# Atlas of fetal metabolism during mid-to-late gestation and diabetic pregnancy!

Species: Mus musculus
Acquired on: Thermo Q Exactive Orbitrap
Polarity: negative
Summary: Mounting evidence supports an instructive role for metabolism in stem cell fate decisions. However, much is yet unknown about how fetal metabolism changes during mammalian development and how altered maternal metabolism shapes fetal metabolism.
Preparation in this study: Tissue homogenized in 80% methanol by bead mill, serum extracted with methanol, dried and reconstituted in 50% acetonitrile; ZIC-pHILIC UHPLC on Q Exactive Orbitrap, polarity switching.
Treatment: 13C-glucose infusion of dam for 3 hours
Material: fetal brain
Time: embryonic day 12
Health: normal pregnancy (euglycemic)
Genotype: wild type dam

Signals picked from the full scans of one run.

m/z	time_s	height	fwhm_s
128.029	284	1.2e4	13
121.039	284	1.1e4	25
195.043	287	8.1e4	28
184.096	287	6.1e4	32
157.015	287	5.9e4	32
131.008	287	5.8e4	29
296.072	287	4.7e4	28
233.020	287	3.0e4	19
198.053	287	2.9e4	28
381.187	287	2.3e4	19
189.086	287	2.0e4	25
418.181	287	1.9e4	67
317.099	287	1.8e4	25
113.025	287	1.5e4	25
154.035	287	1.4e4	38
390.132	290	1.7e5	35
182.896	290	7.2e4	77
209.040	290	6.6e4	22
146.063	290	6.6e4	19
342.121	290	5.5e4	19
231.022	290	5.1e4	25
188.035	290	4.9e4	25
130.103	290	3.4e4	39
100.039	290	3.1e4	31
148.090	290	2.3e4	16
147.994	290	2.3e4	13
232.025	290	2.1e4	22
266.062	290	1.9e4	25
128.050	290	1.8e4	25
178.062	290	1.7e4	16
99.043	290	1.5e4	41
178.045	290	1.4e4	16
116.057	290	1.3e4	16
74.023	293	1.4e5	25
150.038	293	1.2e5	22
144.974	293	9.3e4	93
244.030	293	7.5e4	19
95.023	293	7.5e4	31
283.132	293	6.0e4	35
118.049	293	5.3e4	35
265.122	293	3.7e4	19
148.023	293	3.3e4	19
148.063	293	3.2e4	19
212.058	293	2.6e4	25
148.036	293	2.5e4	16
147.041	293	2.4e4	25
127.050	293	2.3e4	28
82.028	293	2.3e4	31
160.948	293	2.2e4	242
319.075	293	2.0e4	16
211.107	293	1.9e4	96
86.023	293	1.8e4	157
162.076	293	1.6e4	19
118.040	293	1.4e4	19
159.076	293	1.3e4	25
237.054	293	1.3e4	16
119.033	296	1.7e5	57
267.072	296	6.4e4	28
293.098	296	5.9e4	22
104.034	296	5.2e4	25
134.081	296	5.0e4	28
146.050	296	4.8e4	22
168.026	296	4.3e4	28
233.077	296	4.1e4	35
209.022	296	3.6e4	25
137.023	296	3.5e4	32
143.044	296	2.4e4	35
146.052	296	2.1e4	22
84.044	296	2.0e4	19
70.028	296	1.8e4	19
265.085	296	1.8e4	16
171.003	296	1.7e4	38
185.055	296	1.7e4	99
250.143	296	1.5e4	89
139.974	296	1.3e4	22
172.096	296	1.1e4	32
192.032	299	9.1e4	48
126.903	299	8.9e4	25
155.033	299	7.9e4	29
322.007	299	6.4e4	28
146.091	299	5.6e4	25
182.011	299	3.4e4	28
404.166	299	3.3e4	51
185.020	299	2.8e4	25
176.001	299	2.4e4	25
406.196	299	2.0e4	13
357.133	299	1.8e4	25
143.011	299	1.6e4	86
380.129	299	1.6e4	16
134.026	299	1.6e4	13
154.024	299	1.5e4	19
401.113	299	1.4e4	16
284.035	299	1.2e4	22
192.101	299	1.1e4	28
266.088	299	1.1e4	19
225.063	302	1.3e5	25
320.160	302	1.3e5	19
320.009	302	7.6e4	25
337.043	302	6.9e4	28
632.170	302	5.4e4	134
206.076	302	3.2e4	22
166.076	302	2.7e4	67
95.004	302	2.4e4	150
241.037	302	2.0e4	38
219.097	302	2.0e4	29
240.045	302	1.7e4	28
157.060	302	1.6e4	118
179.020	302	1.6e4	16
116.049	302	1.4e4	16
140.017	302	1.4e4	19
155.044	305	1.5e5	25
414.168	305	6.0e4	29
102.018	305	5.7e4	48
182.929	305	4.2e4	19
180.032	305	4.0e4	22
171.040	305	3.8e4	48
182.055	305	2.5e4	19
182.976	305	2.4e4	150
368.071	305	1.8e4	13
230.102	305	1.5e4	25
203.091	305	1.4e4	19
112.039	305	1.3e4	16
158.044	305	1.2e4	13
259.129	309	1.2e5	35
199.007	309	1.0e5	16
346.089	309	6.4e4	16
137.034	309	6.2e4	32
199.109	309	5.7e4	32
433.121	309	4.4e4	16
316.115	309	3.8e4	19
344.073	309	2.6e4	13
265.056	309	2.6e4	22
199.051	309	2.5e4	25
167.033	309	2.3e4	25
171.028	309	1.5e4	25
293.113	312	9.5e4	28
136.039	312	6.1e4	28
225.033	312	5.5e4	29
80.973	312	4.6e4	25
434.158	312	3.6e4	32
236.992	312	2.9e4	32
298.955	312	2.9e4	25
403.110	312	2.8e4	16
337.079	312	2.8e4	13
78.957	312	2.3e4	32
322.059	312	2.2e4	32
437.167	312	2.2e4	19
389.083	312	2.2e4	19
407.067	312	2.2e4	16
154.049	312	2.0e4	35
72.968	312	1.4e4	54
224.036	312	1.3e4	16
186.964	312	1.1e4	35
410.124	315	1.8e5	29
158.027	315	1.7e5	29
421.063	315	1.1e5	22
159.031	315	1.1e5	29
199.027	315	1.0e5	29
199.028	315	9.1e4	25
113.034	315	8.6e4	32
380.987	315	6.9e4	32
420.126	315	6.4e4	29
198.961	315	6.3e4	29
265.008	315	6.2e4	32
160.034	315	4.7e4	29
187.060	315	4.5e4	38
357.069	315	4.2e4	16
199.055	315	4.1e4	19
182.981	315	3.4e4	38
302.014	315	3.4e4	25
184.951	315	3.0e4	95
443.044	315	2.9e4	19
422.142	315	2.2e4	19
324.992	315	2.1e4	22
358.072	315	2.1e4	13
121.049	315	1.9e4	22
114.956	315	1.8e4	170
286.990	315	1.5e4	16
221.059	315	1.2e4	25
217.107	315	1.1e4	16
303.010	318	1.4e5	29
182.955	318	9.2e4	89
199.112	318	4.8e4	19
261.011	318	4.6e4	29
114.037	318	2.5e4	26
261.005	318	2.5e4	19
326.982	318	2.5e4	26
94.991	318	2.2e4	57
379.990	318	1.9e4	22
389.047	318	1.7e4	13
199.059	318	1.7e4	55
183.101	318	1.4e4	63
124.970	318	1.2e4	38
383.045	321	1.4e5	16
293.996	321	1.1e5	29
190.988	321	5.3e4	26
191.009	321	4.9e4	26
388.079	321	4.4e4	29
363.105	321	4.4e4	26
190.947	321	3.9e4	22
213.000	321	3.6e4	26
182.979	321	2.5e4	93
115.041	321	2.3e4	22
633.173	321	2.2e4	144
191.030	321	2.1e4	19
129.012	321	2.1e4	32
402.106	321	2.1e4	22
166.060	321	2.1e4	41
305.000	321	1.8e4	29
191.054	321	1.7e4	26
331.992	321	1.4e4	19
85.028	325	1.7e5	42
242.077	325	1.0e5	26
99.007	325	9.3e4	35
393.115	325	4.2e4	22
363.073	325	2.3e4	16
275.001	325	1.3e4	16
171.065	328	1.7e5	35
146.081	328	1.7e5	29
443.105	328	1.1e5	19
371.973	328	6.7e4	29
364.983	328	5.6e4	32
191.047	328	5.6e4	22
450.978	328	5.5e4	29
191.087	328	4.6e4	26
221.080	328	3.4e4	29
129.034	328	3.1e4	35
137.026	328	3.0e4	294
279.097	328	2.8e4	29
330.989	328	2.8e4	29
412.108	328	2.5e4	26
128.979	328	2.4e4	35
433.192	328	2.1e4	19
93.044	328	1.8e4	23
191.007	328	1.8e4	22
450.946	328	1.8e4	35
174.059	328	1.5e4	45
217.014	328	1.5e4	19
140.985	331	1.5e5	73
190.990	331	5.1e4	32
290.087	331	4.3e4	32
435.087	331	3.5e4	22
390.979	331	3.2e4	38
190.950	331	2.8e4	26
152.533	331	2.8e4	60
129.001	331	2.8e4	32
129.057	331	2.3e4	23
320.046	331	2.3e4	22
127.038	331	1.7e4	64
74.992	331	1.6e4	108
432.105	331	1.4e4	22
83.012	331	1.2e4	29
151.024	334	1.3e5	29
182.987	334	7.2e4	26
433.121	334	5.1e4	22
239.565	334	4.2e4	26
148.061	334	2.6e4	19
182.998	334	2.3e4	54
326.960	334	2.2e4	19
398.098	334	2.2e4	19
228.931	334	2.1e4	19
280.139	334	2.0e4	22
174.976	334	1.8e4	13
470.006	334	1.7e4	41
207.049	334	1.6e4	29
454.148	334	1.5e4	16
125.034	334	1.3e4	60
128.070	337	7.7e4	29
171.076	337	5.8e4	38
298.912	337	4.7e4	48
425.103	337	4.3e4	22
290.036	337	3.9e4	16
480.138	337	3.8e4	26
290.028	337	3.6e4	29
265.043	337	3.3e4	35
153.029	337	3.2e4	26
116.083	337	3.2e4	19
215.055	337	3.2e4	57
204.912	337	2.3e4	32
312.010	337	2.2e4	29
138.940	337	2.0e4	42
223.027	337	2.0e4	26
206.948	337	2.0e4	29
116.074	337	1.9e4	19
275.934	337	1.5e4	92
129.037	337	1.5e4	44
131.070	337	1.3e4	96
168.076	341	1.7e5	22
250.035	341	1.2e5	64
194.904	341	7.0e4	29
784.147	341	6.7e4	26
116.927	341	6.0e4	29
188.938	341	5.1e4	29
254.014	341	5.0e4	51
150.040	341	3.8e4	26
140.976	341	3.0e4	51
302.134	341	2.9e4	22
272.018	341	2.4e4	35
306.057	341	2.0e4	22
455.095	341	2.0e4	16
156.942	341	1.9e4	45
214.107	341	1.7e4	22
358.879	341	1.6e4	19
266.010	341	1.5e4	42
421.167	341	1.3e4	29
140.964	341	1.1e4	26
143.045	344	1.1e5	26
182.935	344	9.6e4	70
122.966	344	8.0e4	51
184.966	344	6.6e4	89
116.061	344	4.3e4	13
192.086	344	4.1e4	29
391.570	344	3.4e4	22
342.041	344	2.8e4	19
166.956	344	2.4e4	79
194.939	344	2.4e4	48
189.003	344	2.3e4	32
313.930	344	2.0e4	32
184.968	344	2.0e4	16
355.096	344	1.9e4	22
108.028	344	1.7e4	16
257.923	344	1.6e4	86
255.059	344	1.5e4	13
165.075	347	2.0e5	22
149.044	347	1.7e5	26
235.952	347	9.9e4	35
296.072	347	9.5e4	22
276.930	347	5.7e4	202
174.953	347	4.5e4	45
127.997	347	3.5e4	29
283.077	347	3.5e4	38
134.971	347	3.1e4	42
304.980	347	3.0e4	22
205.081	347	3.0e4	22
278.983	347	2.3e4	19
166.060	347	1.9e4	19
208.991	347	1.9e4	19
201.123	347	1.8e4	16
335.901	347	1.7e4	35
195.006	347	1.5e4	19
238.093	347	1.4e4	22
209.089	347	1.4e4	22
233.923	347	1.4e4	16
217.070	347	1.4e4	39
173.055	350	2.0e5	48
179.033	350	8.3e4	32
218.029	350	7.5e4	29
232.923	350	7.5e4	42
206.065	350	6.9e4	26
288.020	350	6.6e4	22
343.062	350	5.0e4	41
226.038	350	4.9e4	22
145.060	350	4.3e4	26
225.054	350	3.0e4	61
208.933	350	3.0e4	39
154.047	350	2.9e4	25
114.022	350	2.9e4	19
114.050	350	2.9e4	13
251.100	350	2.6e4	16
209.075	350	2.4e4	19
196.027	350	2.3e4	29
238.030	350	2.1e4	19
177.039	350	1.8e4	98
136.990	350	1.6e4	38
286.969	350	1.5e4	16
234.060	350	1.1e4	19
131.045	353	1.1e5	19
88.039	353	1.0e5	26
187.107	353	8.9e4	26
154.946	353	8.4e4	45
128.008	353	6.8e4	19
114.067	353	6.2e4	25
173.956	353	6.1e4	45
305.010	353	5.2e4	19
189.075	353	4.2e4	64
317.110	353	4.2e4	19
139.005	353	4.0e4	48
414.150	353	3.9e4	16
222.043	353	3.4e4	19
420.143	353	3.2e4	32
252.017	353	3.0e4	35
156.065	353	3.0e4	54
258.014	353	2.5e4	13
118.068	353	2.3e4	19
210.043	353	2.2e4	23
201.086	353	2.1e4	29
172.045	353	2.0e4	23
114.038	353	2.0e4	22
342.132	353	1.7e4	35
229.070	353	1.7e4	105
310.901	353	1.4e4	26
125.899	353	1.2e4	41
252.108	357	1.7e5	22
242.040	357	1.2e5	22
300.038	357	1.1e5	35
413.134	357	8.7e4	19
405.102	357	8.5e4	16
399.095	357	6.9e4	16
277.085	357	6.6e4	22
594.208	357	5.9e4	16
